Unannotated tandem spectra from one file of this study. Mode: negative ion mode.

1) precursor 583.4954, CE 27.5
mz,intensity
253.2174,999

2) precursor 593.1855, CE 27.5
mz,intensity
151.0261,999
283.0685,345
108.0203,57

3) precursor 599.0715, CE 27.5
mz,intensity
96.9600,999
253.0508,91

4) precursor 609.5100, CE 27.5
mz,intensity
279.2331,999

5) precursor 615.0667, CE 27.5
mz,intensity
96.9600,999
269.0456,78

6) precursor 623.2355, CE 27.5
mz,intensity
121.0295,999
71.0138,181
237.0407,112
115.0037,93

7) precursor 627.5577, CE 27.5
mz,intensity
269.2488,999

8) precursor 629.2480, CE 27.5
mz,intensity
571.2892,999
255.2331,931
152.9960,643
78.9590,534
241.0119,342
96.9695,182
315.0486,114
312.1720,70
311.1691,62
629.2521,56

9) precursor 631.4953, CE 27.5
mz,intensity
277.2173,999

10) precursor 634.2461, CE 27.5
mz,intensity
116.9286,999
99.9259,65

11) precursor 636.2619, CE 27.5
mz,intensity
116.9286,999
99.9258,58

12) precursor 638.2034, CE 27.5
mz,intensity
305.0703,999
96.9601,959
59.0140,409
225.1135,306

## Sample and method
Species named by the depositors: Glycine max
Mass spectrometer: Q Exactive
Dataset: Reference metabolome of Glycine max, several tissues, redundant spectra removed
